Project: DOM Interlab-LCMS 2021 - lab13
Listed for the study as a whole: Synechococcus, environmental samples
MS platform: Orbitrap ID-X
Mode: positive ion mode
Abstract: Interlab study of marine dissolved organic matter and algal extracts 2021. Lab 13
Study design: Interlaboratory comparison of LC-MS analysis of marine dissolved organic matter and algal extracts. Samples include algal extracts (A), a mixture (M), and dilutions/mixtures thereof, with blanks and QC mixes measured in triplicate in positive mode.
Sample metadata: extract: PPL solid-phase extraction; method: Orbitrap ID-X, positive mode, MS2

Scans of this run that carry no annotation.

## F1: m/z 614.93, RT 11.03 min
peak_mz <- c(95.14, 97.16, 109.17, 173.54, 515.74, 533.76, 537.87, 547.80, 565.79, 565.83, 565.90, 566.90, 579.85, 582.94, 583.94, 597.89, 614.91, 615.00)
I <- c(79, 80, 78, 321, 83, 98, 144, 107, 96, 157, 545, 152, 87, 417, 145, 110, 147, 999)

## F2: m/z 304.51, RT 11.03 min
peak_mz <- c(81.15, 91.14, 111.15, 123.24, 145.25, 149.28, 159.27, 167.31, 177.30, 195.33, 205.33, 223.35, 241.38, 242.39, 255.41, 304.60)
I <- c(52, 47, 165, 44, 47, 66, 58, 262, 77, 179, 141, 185, 999, 69, 303, 92)

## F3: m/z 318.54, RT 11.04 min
peak_mz <- c(81.15, 95.18, 107.19, 125.18, 131.22, 149.28, 173.30, 191.33, 193.35, 219.36, 223.39, 224.39, 237.38, 251.41, 269.44, 301.50)
I <- c(180, 184, 93, 95, 90, 115, 876, 972, 95, 101, 999, 91, 147, 109, 200, 104)

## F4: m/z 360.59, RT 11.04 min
peak_mz <- c(113.17, 123.20, 141.23, 151.23, 187.28, 219.36, 233.38, 251.41, 261.41, 262.41, 279.44, 293.47, 294.47, 311.49, 325.52, 329.52, 360.68)
I <- c(147, 290, 161, 137, 154, 133, 121, 429, 999, 171, 195, 909, 160, 169, 134, 247, 109)

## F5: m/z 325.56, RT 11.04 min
peak_mz <- c(81.15, 83.17, 85.15, 93.16, 95.18, 97.20, 107.19, 119.20, 125.22, 133.23, 159.27, 203.33, 261.41, 275.47, 289.50, 293.47)
I <- c(593, 411, 620, 478, 526, 496, 442, 421, 999, 382, 352, 860, 400, 762, 526, 507)

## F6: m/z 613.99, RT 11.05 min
peak_mz <- c(173.54, 173.55, 504.81, 532.83, 533.73, 533.84, 536.87, 537.87, 564.89, 565.79, 565.82, 565.90, 581.94, 582.94, 596.95, 597.96, 613.87, 613.99)
I <- c(31, 18, 22, 33, 20, 16, 81, 28, 375, 18, 29, 148, 415, 164, 38, 16, 41, 999)

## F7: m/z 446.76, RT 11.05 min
peak_mz <- c(136.20, 136.25, 137.20, 173.54, 415.59, 446.76, 446.81)
I <- c(999, 47, 47, 31, 30, 511, 64)

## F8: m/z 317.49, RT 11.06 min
peak_mz <- c(81.15, 95.18, 107.19, 125.18, 131.22, 139.21, 147.26, 173.30, 191.33, 219.36, 223.39, 237.38, 269.44, 285.43, 317.49, 317.62)
I <- c(163, 179, 116, 106, 110, 96, 125, 891, 999, 132, 803, 107, 143, 92, 120, 349)

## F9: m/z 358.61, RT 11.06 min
peak_mz <- c(69.10, 95.18, 109.21, 133.23, 137.23, 151.26, 154.28, 179.28, 186.33, 260.44, 263.46, 273.46, 284.50, 291.48, 309.51, 326.56, 327.48, 358.67)
I <- c(83, 253, 184, 261, 191, 246, 254, 176, 999, 280, 174, 180, 183, 738, 227, 515, 162, 390)

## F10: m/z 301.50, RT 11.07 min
peak_mz <- c(67.12, 81.15, 93.16, 95.18, 107.19, 109.21, 125.18, 131.22, 147.26, 149.28, 173.30, 173.54, 191.33, 219.36, 223.39, 253.43)
I <- c(175, 365, 191, 545, 299, 172, 135, 193, 138, 279, 999, 159, 888, 152, 591, 132)

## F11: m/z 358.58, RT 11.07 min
peak_mz <- c(69.10, 95.18, 107.19, 109.21, 133.23, 151.26, 154.28, 173.55, 179.28, 186.33, 260.44, 263.46, 291.48, 309.48, 309.51, 326.56, 327.48, 358.67)
I <- c(122, 299, 201, 220, 341, 207, 202, 262, 194, 966, 278, 270, 999, 205, 234, 577, 201, 417)

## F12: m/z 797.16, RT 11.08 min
peak_mz <- c(123.20, 131.22, 165.22, 173.53, 173.54, 193.28, 303.46, 306.58, 350.55, 377.56, 384.14, 425.20, 427.60, 596.65, 611.47, 616.43, 783.20, 797.17)
I <- c(81, 103, 99, 149, 999, 81, 100, 185, 102, 98, 95, 94, 109, 93, 108, 101, 96, 186)

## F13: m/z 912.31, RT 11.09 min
peak_mz <- c(106.59, 119.72, 124.46, 131.52, 136.52, 149.33, 165.22, 168.86, 173.54, 413.46, 415.67, 461.68, 528.09, 593.15, 741.11, 745.09, 782.82, 895.37)
I <- c(67, 60, 78, 64, 62, 65, 74, 69, 999, 99, 86, 92, 100, 94, 113, 123, 104, 112)

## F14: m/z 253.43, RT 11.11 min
peak_mz <- c(57.09, 67.12, 81.15, 93.16, 95.18, 107.19, 109.21, 119.20, 123.20, 133.23, 175.32, 189.35, 221.37, 225.41, 239.40, 253.43)
I <- c(248, 138, 250, 183, 353, 164, 126, 167, 117, 137, 167, 196, 664, 639, 130, 999)

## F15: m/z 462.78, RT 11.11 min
peak_mz <- c(69.14, 81.15, 83.17, 95.18, 102.16, 109.21, 134.16, 136.18, 245.47, 263.50, 295.50, 295.56, 312.60, 327.61, 430.73, 431.73, 462.78, 462.82)
I <- c(64, 53, 48, 65, 58, 60, 235, 95, 99, 125, 45, 60, 54, 154, 999, 249, 146, 53)

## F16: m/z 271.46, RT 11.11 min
peak_mz <- c(81.15, 95.18, 107.19, 109.21, 119.20, 123.20, 133.23, 137.23, 175.32, 185.32, 193.35, 203.34, 221.37, 239.40, 257.43, 271.40)
I <- c(92, 145, 67, 79, 114, 164, 106, 110, 303, 170, 197, 170, 999, 424, 186, 92)

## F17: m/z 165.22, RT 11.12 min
peak_mz <- c(77.12, 79.13, 81.15, 91.14, 95.14, 107.12, 107.16, 109.17, 119.20, 122.16, 124.16, 135.18, 137.23, 150.18, 165.21, 165.22, 165.25, 165.29)
I <- c(20, 45, 17, 17, 79, 101, 25, 33, 24, 252, 18, 27, 18, 194, 22, 999, 28, 74)

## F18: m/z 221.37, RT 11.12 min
peak_mz <- c(67.12, 81.15, 91.14, 93.16, 95.14, 95.18, 105.17, 112.08, 119.20, 120.20, 123.20, 133.23, 137.23, 163.20, 175.32, 185.32, 203.34, 221.37)
I <- c(347, 448, 248, 419, 237, 707, 274, 59, 620, 268, 824, 257, 430, 109, 648, 510, 390, 999)

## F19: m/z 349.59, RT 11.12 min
peak_mz <- c(69.14, 81.15, 83.17, 85.19, 95.18, 97.20, 107.19, 109.21, 113.21, 133.23, 147.26, 217.41, 235.44, 271.50, 349.55, 349.59, 349.67)
I <- c(539, 449, 443, 342, 587, 376, 249, 480, 260, 276, 238, 907, 999, 637, 271, 892, 103)

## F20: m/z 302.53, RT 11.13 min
peak_mz <- c(57.09, 81.15, 95.18, 109.21, 133.23, 174.31, 189.35, 192.34, 224.39, 225.41, 229.28, 235.40, 243.38, 253.43, 254.44, 271.37, 302.58)
I <- c(46, 60, 43, 35, 41, 56, 67, 36, 39, 339, 53, 36, 30, 999, 63, 410, 131)

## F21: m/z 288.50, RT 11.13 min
peak_mz <- c(95.18, 106.19, 119.20, 123.20, 133.23, 175.32, 185.32, 193.35, 203.34, 221.37, 239.40, 253.43, 257.43, 271.46, 288.55, 288.58)
I <- c(61, 54, 81, 63, 63, 173, 80, 165, 115, 999, 518, 90, 506, 167, 82, 312)

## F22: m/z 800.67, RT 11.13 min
peak_mz <- c(93.58, 114.17, 115.19, 131.12, 135.93, 165.18, 173.54, 173.55, 180.56, 197.09, 204.48, 208.36, 221.34, 240.31, 391.82, 446.14, 703.59, 716.01)
I <- c(58, 63, 56, 98, 65, 90, 999, 223, 79, 97, 85, 77, 93, 84, 93, 125, 119, 94)

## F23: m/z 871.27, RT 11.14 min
peak_mz <- c(134.92, 151.98, 173.53, 173.54, 173.55, 183.28, 214.77, 229.28, 242.51, 256.83, 258.88, 261.32, 291.35, 297.69, 313.58, 344.18, 346.67, 393.60)
I <- c(58, 59, 247, 999, 372, 64, 64, 87, 74, 75, 68, 83, 63, 76, 130, 74, 79, 65)

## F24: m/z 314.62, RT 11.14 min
peak_mz <- c(58.12, 95.18, 109.21, 118.20, 135.25, 149.21, 183.32, 195.37, 237.42, 247.41, 255.39, 265.44, 279.47, 283.41, 283.47, 314.62)
I <- c(106, 42, 41, 172, 39, 63, 56, 46, 67, 39, 69, 122, 56, 39, 277, 999)

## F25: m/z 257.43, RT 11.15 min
peak_mz <- c(81.15, 95.18, 119.20, 123.20, 137.23, 161.29, 175.32, 179.32, 185.32, 193.35, 203.34, 207.34, 221.37, 239.40, 253.24, 257.37, 257.41)
I <- c(151, 181, 187, 178, 110, 194, 273, 165, 146, 191, 142, 240, 999, 498, 32, 112, 139)

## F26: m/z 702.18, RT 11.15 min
peak_mz <- c(81.15, 91.15, 95.18, 107.19, 109.21, 131.20, 137.18, 137.19, 149.24, 173.54, 251.45, 387.62, 388.63, 419.68, 420.69, 701.97, 702.18, 702.25)
I <- c(32, 30, 29, 35, 30, 40, 807, 37, 30, 86, 90, 246, 58, 387, 142, 29, 999, 45)

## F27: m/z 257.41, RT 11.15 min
peak_mz <- c(81.15, 95.18, 119.20, 123.20, 137.23, 161.29, 173.54, 175.32, 179.32, 185.32, 193.35, 207.34, 221.37, 239.40, 257.41, 257.43)
I <- c(178, 197, 196, 183, 152, 289, 241, 305, 238, 147, 289, 320, 999, 364, 181, 167)

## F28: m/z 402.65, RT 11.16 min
peak_mz <- c(109.17, 123.20, 125.18, 135.18, 153.21, 169.22, 183.28, 185.26, 265.44, 281.42, 303.46, 313.48, 317.49, 321.49, 335.52, 349.55, 353.55, 385.60)
I <- c(298, 176, 260, 64, 155, 109, 196, 906, 522, 999, 411, 357, 173, 155, 673, 240, 316, 435)

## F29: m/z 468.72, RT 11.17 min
peak_mz <- c(173.55, 281.43, 299.46, 313.49, 327.48, 341.51, 345.51, 359.54, 369.54, 373.57, 387.56, 401.59, 401.63, 419.59, 419.62, 433.65, 437.65, 451.68)
I <- c(224, 222, 204, 270, 361, 331, 283, 457, 241, 290, 513, 407, 208, 207, 999, 404, 215, 428)

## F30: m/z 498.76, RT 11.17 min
peak_mz <- c(73.14, 87.13, 145.23, 203.33, 283.45, 357.52, 371.55, 399.58, 417.60, 431.63, 431.67, 449.66, 449.70, 450.67, 463.69, 467.69, 481.72, 498.82)
I <- c(577, 71, 999, 59, 83, 74, 107, 82, 89, 97, 65, 213, 68, 98, 71, 59, 93, 224)
